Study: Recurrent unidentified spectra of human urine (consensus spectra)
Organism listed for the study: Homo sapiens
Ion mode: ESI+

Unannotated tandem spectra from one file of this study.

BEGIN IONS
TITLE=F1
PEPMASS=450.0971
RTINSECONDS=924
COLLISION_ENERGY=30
390.0757 9
304.0756 8
288.1286 7
287.1252 34
271.0262 64
270.0178 14
254.0232 11
253.0155 100
252.0071 18
235.0050 12
228.0076 7
227.0362 7
226.0284 7
209.0259 8
208.0178 11
206.0022 7
199.0051 8
197.9971 8
END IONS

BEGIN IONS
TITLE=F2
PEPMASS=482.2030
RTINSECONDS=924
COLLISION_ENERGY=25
306.1703 100
END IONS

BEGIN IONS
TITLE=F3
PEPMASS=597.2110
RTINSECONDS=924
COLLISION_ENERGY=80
323.1075 15
295.0765 13
279.0816 46
275.0479 15
251.0503 26
235.0554 29
207.0240 42
195.0605 12
191.0292 48
162.9978 31
151.0344 23
147.0029 38
142.9692 12
131.0082 13
118.9718 100
107.0082 19
103.9846 51
62.9819 25
END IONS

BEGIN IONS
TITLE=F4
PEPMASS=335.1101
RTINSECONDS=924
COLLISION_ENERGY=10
335.1097 100
313.0955 2
149.0228 1
END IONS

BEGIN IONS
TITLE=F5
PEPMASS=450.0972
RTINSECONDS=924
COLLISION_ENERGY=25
390.0758 17
376.0968 4
372.0651 5
332.0703 7
304.0751 9
287.1251 24
271.0260 46
270.0179 17
254.0234 18
253.0154 100
252.0072 19
235.0048 5
228.0077 5
227.0363 4
226.0283 5
224.0128 4
208.0179 7
206.0023 5
END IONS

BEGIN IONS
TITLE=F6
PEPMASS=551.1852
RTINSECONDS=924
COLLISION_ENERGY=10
551.1853 100
476.1522 9
413.0763 5
323.1609 2
298.0534 1
END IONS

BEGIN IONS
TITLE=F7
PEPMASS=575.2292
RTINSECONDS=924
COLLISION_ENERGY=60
517.2232 100
449.2363 8
287.1470 10
283.1128 9
279.0815 6
265.1025 11
243.1207 9
239.0868 26
237.0710 6
221.0761 5
209.0760 8
195.0606 19
193.0449 6
165.0498 6
151.0343 20
131.0080 8
118.9715 5
107.0080 6
END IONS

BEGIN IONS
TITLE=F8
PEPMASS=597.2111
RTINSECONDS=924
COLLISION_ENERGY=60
499.2126 28
473.1969 56
411.1603 29
367.1339 46
323.1078 64
319.0739 31
279.0815 84
275.0479 100
249.0322 35
239.0866 38
235.0554 33
231.0217 32
207.0242 22
195.0605 33
191.0293 28
186.9955 24
151.0343 30
118.9717 28
END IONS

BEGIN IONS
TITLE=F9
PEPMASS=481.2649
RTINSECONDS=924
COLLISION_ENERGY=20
481.2631 100
305.1583 9
304.1550 3
204.0740 1
203.0706 3
END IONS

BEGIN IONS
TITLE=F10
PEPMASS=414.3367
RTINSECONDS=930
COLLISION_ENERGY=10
414.3365 100
391.9963 3
373.9857 4
239.0914 1
221.0808 1
177.1119 1
133.0854 1
89.0592 1
END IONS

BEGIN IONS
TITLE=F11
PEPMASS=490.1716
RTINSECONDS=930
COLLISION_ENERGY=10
490.1710 100
473.2948 2
449.0358 2
428.1256 2
418.6693 2
394.8641 2
394.3125 2
377.3773 2
314.1386 12
282.1866 2
183.9641 2
114.1127 2
76.9534 2
60.0378 1
END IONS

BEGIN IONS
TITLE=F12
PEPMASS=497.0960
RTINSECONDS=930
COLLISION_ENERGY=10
497.0960 100
479.0836 2
435.0952 4
417.0833 5
411.0950 5
407.0635 5
395.0651 2
393.0851 13
392.9443 2
381.0851 5
367.6808 2
339.0738 4
328.3858 2
321.1809 6
239.9189 2
220.9376 2
178.2285 2
111.9446 2
END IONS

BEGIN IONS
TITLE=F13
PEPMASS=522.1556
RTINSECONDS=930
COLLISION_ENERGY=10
522.1537 100
517.7422 4
504.3057 4
419.2124 3
376.7104 3
346.1210 4
318.2682 4
303.8035 4
168.8595 2
138.1154 3
115.0565 4
98.0653 4
53.9365 3
END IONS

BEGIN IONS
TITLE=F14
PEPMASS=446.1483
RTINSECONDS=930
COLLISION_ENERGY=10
446.1478 100
325.1281 1
298.0592 3
270.1160 20
149.0962 19
END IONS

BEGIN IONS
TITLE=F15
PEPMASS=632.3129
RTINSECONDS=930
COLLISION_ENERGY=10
632.3123 100
573.5914 4
519.9761 4
511.2916 5
372.2267 4
306.8617 4
233.9329 4
194.9590 4
160.9727 4
133.0870 2
86.0918 4
82.0945 2
END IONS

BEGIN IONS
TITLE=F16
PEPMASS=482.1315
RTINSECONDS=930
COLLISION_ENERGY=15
482.1331 11
422.0992 93
368.1732 6
360.4142 6
349.9871 6
335.9559 7
306.1704 100
282.0876 8
264.0771 29
255.1857 3
204.8994 4
168.9609 6
136.0481 13
114.0664 6
94.9741 4
60.0207 6
55.8932 5
54.9101 6
END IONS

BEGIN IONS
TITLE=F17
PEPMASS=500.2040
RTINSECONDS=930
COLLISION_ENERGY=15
500.2037 100
494.1258 2
396.4451 2
361.3662 2
343.3796 2
324.1711 57
289.7966 2
254.7584 2
237.8902 2
91.9350 2
82.8952 2
50.0659 2
END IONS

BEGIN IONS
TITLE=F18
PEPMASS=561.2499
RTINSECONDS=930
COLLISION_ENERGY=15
561.2501 100
477.9022 3
348.0340 3
344.3551 3
329.8719 3
294.7653 3
260.0488 2
210.1152 3
191.9054 3
187.1013 3
184.8731 3
150.8642 3
98.9878 3
63.0687 2
57.9311 2
56.0299 2
END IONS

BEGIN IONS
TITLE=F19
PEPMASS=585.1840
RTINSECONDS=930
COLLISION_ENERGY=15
585.1836 100
535.4211 7
491.0188 7
485.1076 7
469.7316 6
401.2414 7
286.9733 7
255.7741 4
247.8410 8
236.8156 7
222.2400 7
END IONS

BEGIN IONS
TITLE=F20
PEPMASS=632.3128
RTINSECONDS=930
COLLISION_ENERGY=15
632.3126 100
571.1954 5
566.4470 5
544.0910 4
511.2931 23
501.3074 5
462.9301 4
311.7679 4
305.1867 13
274.1480 4
273.8299 4
262.1680 4
233.7607 4
198.7727 4
180.1027 4
119.0422 2
100.0762 3
75.9655 3
END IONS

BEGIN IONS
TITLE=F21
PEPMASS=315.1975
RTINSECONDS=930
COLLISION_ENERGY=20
315.1962 84
297.1866 7
297.1243 100
292.0619 7
269.9105 27
269.1906 16
269.1535 5
268.9117 12
255.1133 35
251.8996 36
250.9016 24
250.0399 6
233.8887 12
232.9285 8
232.8906 5
230.0251 21
214.9182 6
187.1122 38
END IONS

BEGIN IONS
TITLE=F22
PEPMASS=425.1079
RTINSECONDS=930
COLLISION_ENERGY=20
425.1055 19
345.0271 10
309.0267 8
296.0092 5
285.0269 5
275.0190 7
268.0144 12
267.0834 8
249.1460 9
249.1106 23
249.0735 100
233.0081 18
214.9980 10
213.0182 6
199.0214 61
195.0076 10
187.0024 8
181.0111 8
END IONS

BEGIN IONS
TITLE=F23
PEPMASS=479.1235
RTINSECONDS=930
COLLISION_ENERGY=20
479.1237 16
419.1012 16
363.1128 8
344.1179 4
339.1121 21
321.1017 100
304.0149 6
303.1359 4
303.0900 31
303.0166 7
178.2290 4
END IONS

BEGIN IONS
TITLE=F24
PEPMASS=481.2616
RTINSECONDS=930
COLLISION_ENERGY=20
481.2621 100
434.8650 2
432.0847 2
422.0987 3
305.1366 2
290.2265 1
254.2082 2
245.1651 3
178.2244 6
171.9337 1
165.8347 2
161.0874 1
155.8072 1
146.0986 1
139.0513 2
58.8942 1
END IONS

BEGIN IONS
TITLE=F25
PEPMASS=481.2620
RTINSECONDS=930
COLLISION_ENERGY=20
481.2625 100
477.4133 2
458.1832 2
439.6785 1
434.4305 2
422.0966 2
306.6693 2
305.1875 2
305.1012 3
263.9463 2
245.1652 3
242.8153 1
232.2324 2
174.9525 2
98.1273 1
61.9976 2
60.0324 1
52.9644 1
END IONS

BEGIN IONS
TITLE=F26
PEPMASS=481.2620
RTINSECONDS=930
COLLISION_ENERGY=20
481.2622 100
472.2242 1
421.1039 2
345.0730 1
323.1076 3
321.1018 2
305.0977 2
270.0980 1
260.8346 1
258.0231 1
245.1790 1
245.1651 1
226.1415 1
213.9771 1
185.0503 1
96.8667 1
END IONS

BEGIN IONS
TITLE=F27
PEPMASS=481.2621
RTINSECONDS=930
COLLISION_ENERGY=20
481.2623 100
439.1137 2
421.0006 3
368.3235 1
332.1090 1
323.1075 2
311.3871 1
305.1039 1
289.1538 2
261.1159 2
245.1652 4
244.2296 1
201.0471 2
178.2149 2
93.9179 1
89.8736 1
END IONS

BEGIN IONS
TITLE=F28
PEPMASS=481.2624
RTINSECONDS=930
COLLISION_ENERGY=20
481.2624 100
477.8694 2
458.1847 3
438.4083 2
434.8665 2
413.0625 2
367.8116 2
345.0743 2
305.1371 4
305.1015 4
305.0135 2
303.0189 2
287.1283 2
257.1105 2
237.9104 2
221.0036 2
178.2259 3
132.8800 2
END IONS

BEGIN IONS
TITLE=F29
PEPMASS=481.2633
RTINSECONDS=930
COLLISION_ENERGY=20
481.2623 100
332.3239 2
332.0183 2
323.1068 2
305.1874 2
305.1360 4
305.1015 3
283.1034 3
245.1639 3
224.9978 2
151.8642 2
96.9096 2
84.0504 2
69.9265 1
52.0761 2
END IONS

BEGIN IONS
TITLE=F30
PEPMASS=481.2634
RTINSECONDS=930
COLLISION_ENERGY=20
481.2628 100
458.2875 2
442.8285 2
396.1421 2
363.8758 2
340.3949 2
303.0893 2
277.9550 2
245.1659 2
203.0001 2
201.8983 2
171.2017 2
167.1316 2
160.1058 2
155.0212 2
131.9244 2
127.0062 2
119.1134 2
END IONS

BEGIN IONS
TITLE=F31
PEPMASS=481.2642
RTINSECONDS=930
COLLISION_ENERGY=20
481.2629 100
466.7975 2
429.0240 2
422.0995 3
421.0018 2
419.2715 2
416.1330 2
359.0990 2
350.1824 2
322.1025 2
316.9931 2
261.1158 2
259.3064 2
245.1654 3
221.0521 2
215.0845 2
120.9910 2
83.9080 2
END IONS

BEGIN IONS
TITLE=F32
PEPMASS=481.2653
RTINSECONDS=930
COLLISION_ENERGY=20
481.2622 100
463.1165 3
458.1841 3
452.9097 2
422.1007 5
399.0585 4
353.0580 2
345.0736 3
337.9854 2
321.1012 3
305.1357 4
305.1009 5
305.0159 4
302.9975 3
259.7941 2
221.0030 2
82.1180 2
73.0547 2
END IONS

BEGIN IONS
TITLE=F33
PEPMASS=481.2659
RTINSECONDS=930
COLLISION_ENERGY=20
481.2628 100
474.1398 2
434.8654 2
422.0996 3
313.9979 2
305.1357 2
259.7908 1
241.8473 2
209.1247 2
206.8095 2
197.7824 2
139.9211 1
57.9899 2
END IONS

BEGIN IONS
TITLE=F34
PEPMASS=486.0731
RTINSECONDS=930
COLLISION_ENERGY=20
486.0740 25
439.8437 4
424.1279 30
406.1173 100
END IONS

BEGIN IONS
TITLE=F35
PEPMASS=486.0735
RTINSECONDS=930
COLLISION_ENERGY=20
486.0739 29
439.8433 3
424.1279 35
406.1174 100
178.2244 5
END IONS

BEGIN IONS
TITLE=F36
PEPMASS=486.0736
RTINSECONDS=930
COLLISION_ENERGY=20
486.0737 33
439.8431 8
424.1280 46
406.1177 100
398.0225 4
358.9456 4
297.7028 4
246.1981 3
143.1717 4
123.0191 3
105.8609 4
END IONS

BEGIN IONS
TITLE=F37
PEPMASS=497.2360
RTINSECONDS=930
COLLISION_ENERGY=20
497.2368 100
464.8237 3
452.0905 3
426.1526 3
389.7700 2
357.9536 3
336.2469 3
321.1303 8
321.0105 3
304.0962 3
225.7702 3
225.1791 3
152.1309 2
145.9434 3
93.0651 3
60.0739 3
58.0780 2
END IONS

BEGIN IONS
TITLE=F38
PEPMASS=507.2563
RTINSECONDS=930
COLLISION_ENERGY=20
507.2567 100
420.8315 2
399.7896 2
399.0142 2
371.0721 2
349.3702 2
331.1168 4
328.9559 2
321.1827 2
304.3156 2
283.0107 2
261.1380 2
237.2653 2
203.9047 2
185.0417 4
178.2246 6
147.1412 2
END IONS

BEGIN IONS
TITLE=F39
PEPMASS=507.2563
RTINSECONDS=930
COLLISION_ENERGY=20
507.2569 100
385.4107 2
338.3925 2
331.1163 2
294.8986 1
284.2110 1
227.2458 2
208.1564 2
185.0422 3
139.1439 2
137.8957 2
129.0383 2
108.9414 1
102.9973 2
71.9537 1
END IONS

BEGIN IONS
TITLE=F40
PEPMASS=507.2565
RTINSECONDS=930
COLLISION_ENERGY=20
507.2566 100
499.5433 3
372.9992 3
371.0702 4
355.8030 3
349.1398 3
331.1178 5
331.0828 4
251.2385 3
223.0930 2
193.8301 2
162.1631 2
161.1600 2
150.1525 3
123.9211 2
120.0598 2
114.0734 3
82.8771 2
END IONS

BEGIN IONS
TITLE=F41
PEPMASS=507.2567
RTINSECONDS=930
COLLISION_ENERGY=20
507.2570 100
451.3092 1
371.0702 2
361.7559 1
331.1133 2
324.1908 1
313.1418 1
263.9765 1
206.9568 1
185.0419 3
149.1125 1
110.9548 1
96.1245 1
57.0470 1
END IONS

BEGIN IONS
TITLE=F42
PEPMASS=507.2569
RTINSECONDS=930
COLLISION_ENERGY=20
507.2567 100
499.5821 1
456.7368 1
454.2781 1
451.3624 1
425.7133 1
331.1155 1
284.9763 1
277.0847 1
266.1945 1
249.7584 1
242.0720 1
234.0326 1
187.9224 1
185.0418 4
178.2288 2
127.8278 1
122.0071 1
END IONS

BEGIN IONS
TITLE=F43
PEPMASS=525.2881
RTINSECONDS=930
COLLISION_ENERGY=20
525.2883 100
500.7421 4
475.1684 4
377.2545 4
272.0476 4
209.8127 4
188.1486 4
178.2247 14
148.1765 4
61.9322 3
END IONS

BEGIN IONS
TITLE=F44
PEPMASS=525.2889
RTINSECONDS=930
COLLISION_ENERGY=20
525.2891 100
518.3867 4
503.6909 4
481.1461 4
428.8118 4
318.6732 4
301.8519 3
269.9759 2
124.1526 4
110.9728 4
70.9316 4
END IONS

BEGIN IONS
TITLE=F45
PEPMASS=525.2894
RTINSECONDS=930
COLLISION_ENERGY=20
525.2894 100
509.3512 3
499.5427 2
419.7526 2
384.2242 3
346.9551 2
324.1811 2
247.1339 3
235.0615 2
209.2620 3
166.0248 3
130.1722 3
115.0238 2
60.9625 3
END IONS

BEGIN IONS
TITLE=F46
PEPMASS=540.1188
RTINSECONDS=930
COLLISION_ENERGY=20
390.0511 27
382.0972 8
372.0397 12
364.1250 10
348.0390 20
346.0600 15
330.0288 100
328.0493 88
323.0439 9
310.0384 43
305.0330 9
302.0334 43
292.0485 22
288.0172 13
286.0391 14
274.0387 16
260.0237 9
250.0384 8
END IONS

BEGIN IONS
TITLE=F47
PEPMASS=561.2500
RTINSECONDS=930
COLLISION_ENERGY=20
561.2502 100
552.3015 2
515.0354 2
504.1722 2
408.0398 2
380.7514 2
371.7641 2
308.0206 2
298.2146 2
270.9892 2
246.1322 2
223.8396 2
205.9155 2
190.1222 2
178.2246 7
114.0663 2
87.9837 2
77.9704 2
END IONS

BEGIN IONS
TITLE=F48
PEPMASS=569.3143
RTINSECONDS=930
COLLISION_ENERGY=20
569.3146 100
550.8707 1
489.2567 1
384.3151 1
333.1425 2
313.1096 1
289.8533 1
268.8109 1
240.0904 1
233.0060 1
147.1567 2
105.8777 1
98.0198 1
END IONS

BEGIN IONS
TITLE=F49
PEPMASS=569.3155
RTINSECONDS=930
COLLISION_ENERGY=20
569.3156 100
443.8759 2
393.0870 2
365.9949 1
286.1686 1
261.0273 2
193.9811 2
183.9907 2
178.2090 2
173.8273 2
165.8808 1
158.1231 1
135.9150 1
77.8854 1
52.9251 2
END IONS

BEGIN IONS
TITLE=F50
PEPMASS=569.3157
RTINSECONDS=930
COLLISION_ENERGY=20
569.3153 100
565.5775 3
505.8444 3
479.3137 2
424.0153 2
388.6907 3
364.6830 2
345.0652 2
294.9157 3
246.8907 3
206.7614 2
204.2478 3
183.1498 2
178.2267 4
END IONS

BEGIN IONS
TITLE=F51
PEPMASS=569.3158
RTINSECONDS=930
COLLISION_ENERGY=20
569.3149 100
452.9889 1
350.9060 1
323.8330 1
280.1102 1
256.1288 1
193.1739 1
140.8957 1
133.1086 1
128.9711 1
127.9621 1
101.9414 1
98.9902 1
90.8943 1
82.9615 1
75.9734 1
59.0264 1
END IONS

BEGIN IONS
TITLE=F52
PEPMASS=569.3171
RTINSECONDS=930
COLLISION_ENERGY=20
569.3152 100
565.3409 2
532.7675 1
529.1100 2
503.6648 2
466.5036 1
448.6898 1
430.9324 1
429.7323 2
393.0850 1
186.0527 1
178.2274 1
128.0108 2
55.0752 1
END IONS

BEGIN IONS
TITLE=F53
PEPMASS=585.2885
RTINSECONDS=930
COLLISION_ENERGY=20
585.2884 100
530.4203 1
443.7362 1
432.8110 1
367.4200 2
366.9579 1
238.9609 2
234.2118 1
206.1909 1
198.9988 2
198.9478 1
178.8702 1
148.0836 1
116.0522 1
89.0508 2
57.9941 1
END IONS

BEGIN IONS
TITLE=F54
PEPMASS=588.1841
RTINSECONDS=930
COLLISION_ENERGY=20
588.1833 100
471.4785 6
459.7528 6
433.3806 5
430.0629 5
399.3355 6
290.6930 6
269.0777 6
247.8517 6
206.7780 6
166.0902 6
102.9085 6
94.0196 6
65.0399 3
END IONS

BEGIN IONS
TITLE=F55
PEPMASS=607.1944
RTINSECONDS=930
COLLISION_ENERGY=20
607.1960 100
562.1368 7
551.3292 6
543.4536 7
514.0116 6
508.0604 7
431.1641 87
415.9819 6
369.7161 6
352.1101 7
327.0546 6
314.3293 7
236.0748 6
178.2137 9
178.0323 51
104.9661 8
75.9784 7
70.0762 7
END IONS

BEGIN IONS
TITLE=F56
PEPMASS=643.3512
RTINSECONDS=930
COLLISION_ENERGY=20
643.3513 100
641.3173 3
632.3430 4
600.1387 3
582.7541 4
376.9310 3
370.7268 3
336.9783 3
315.0799 3
287.9630 3
278.3459 3
257.8046 3
254.1928 3
189.8994 3
97.8794 3
93.0313 3
75.9064 2
62.0312 2
END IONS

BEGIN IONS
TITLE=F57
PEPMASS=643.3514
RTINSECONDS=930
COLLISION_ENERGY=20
643.3507 100
626.7083 5
568.1093 5
537.5826 5
534.8552 6
518.5707 5
441.1093 5
414.0564 5
408.1847 5
394.0313 5
356.9309 5
251.0437 6
242.0738 5
236.2312 4
234.8825 5
188.1244 5
178.2283 9
101.9744 5
END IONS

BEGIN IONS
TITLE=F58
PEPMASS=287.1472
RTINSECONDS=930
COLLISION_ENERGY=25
287.1471 100
269.1913 2
269.1544 1
246.0662 1
245.1067 2
240.9106 2
228.0556 1
227.1433 1
227.0957 4
227.0587 1
215.1259 20
213.1274 2
178.2266 2
170.0501 1
159.0807 2
95.0857 1
84.9598 1
81.0698 1
END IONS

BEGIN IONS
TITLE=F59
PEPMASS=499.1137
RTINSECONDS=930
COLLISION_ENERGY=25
411.0945 5
393.0865 6
383.1017 7
359.1018 17
341.0909 100
323.1844 7
323.0806 23
323.0562 14
309.0652 9
178.2270 10
175.1309 5
130.8779 3
127.9227 5
124.9349 4
108.9818 3
END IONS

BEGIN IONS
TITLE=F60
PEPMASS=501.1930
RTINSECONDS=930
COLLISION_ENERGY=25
501.1920 100
486.8787 2
441.0843 1
343.0836 8
325.0707 6
247.1329 2
226.0074 1
217.8665 1
204.7695 2
199.0961 1
151.0753 4
136.9071 1
125.1241 1
113.9771 2
112.0825 2
111.8503 1
98.0891 1
72.0284 1
END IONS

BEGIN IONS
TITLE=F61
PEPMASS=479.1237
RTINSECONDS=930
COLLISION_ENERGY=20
419.1024 17
391.1088 7
363.1129 7
339.1121 20
322.9055 6
321.1015 100
303.0887 43
250.9638 4
168.1116 6
167.8851 6
166.9955 3
129.9630 6
67.9612 6
65.8983 6
56.0018 4
END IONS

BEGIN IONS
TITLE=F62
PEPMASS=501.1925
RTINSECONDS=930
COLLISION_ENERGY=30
501.1919 100
473.1977 5
393.6887 2
343.0831 16
325.0724 8
307.0619 3
284.0724 2
257.9680 1
256.7354 2
228.2859 3
222.2833 2
180.1505 3
151.0753 4
128.9619 3
125.9761 2
79.0534 1
END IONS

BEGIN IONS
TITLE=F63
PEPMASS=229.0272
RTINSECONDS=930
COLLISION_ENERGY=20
229.0271 9
206.0114 100
201.0097 4
158.9883 3
130.0654 8
END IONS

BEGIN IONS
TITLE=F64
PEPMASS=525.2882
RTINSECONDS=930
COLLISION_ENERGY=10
525.2879 100
525.1941 12
END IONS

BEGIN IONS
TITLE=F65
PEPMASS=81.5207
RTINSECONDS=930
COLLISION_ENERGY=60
67.0418 4
64.9424 4
63.9425 100
56.9649 19
END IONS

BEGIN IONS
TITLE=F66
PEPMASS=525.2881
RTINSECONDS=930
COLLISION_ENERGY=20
525.2879 100
525.1944 12
END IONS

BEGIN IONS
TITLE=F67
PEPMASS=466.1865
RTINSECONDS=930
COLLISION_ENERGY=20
466.1864 100
290.1543 27
96.0810 2
END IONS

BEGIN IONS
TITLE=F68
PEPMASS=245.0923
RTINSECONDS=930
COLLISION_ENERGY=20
170.0602 100
END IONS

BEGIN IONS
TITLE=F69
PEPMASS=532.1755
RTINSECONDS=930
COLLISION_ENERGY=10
532.1746 100
178.0323 9
END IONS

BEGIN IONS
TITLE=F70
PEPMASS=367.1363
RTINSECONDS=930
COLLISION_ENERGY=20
367.1364 100
199.0206 2
192.1079 3
191.1037 54
191.0698 3
END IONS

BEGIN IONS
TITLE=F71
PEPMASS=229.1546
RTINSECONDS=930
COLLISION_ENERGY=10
229.1547 100
211.1328 1
201.0095 1
184.0042 1
165.9936 1
85.0283 2
END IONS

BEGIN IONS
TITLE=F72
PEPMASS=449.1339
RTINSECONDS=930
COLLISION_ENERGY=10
449.1339 100
421.1385 12
403.1280 9
END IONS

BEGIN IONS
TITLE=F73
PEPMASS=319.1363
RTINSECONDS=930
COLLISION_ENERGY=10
319.1361 100
297.0632 1
296.0547 1
295.9020 1
279.0516 1
278.0698 1
278.0448 3
277.8920 1
255.8745 1
255.0538 2
237.0433 1
END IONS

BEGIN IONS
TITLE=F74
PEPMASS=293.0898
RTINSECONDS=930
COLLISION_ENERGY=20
293.0898 100
275.1274 1
206.0250 1
END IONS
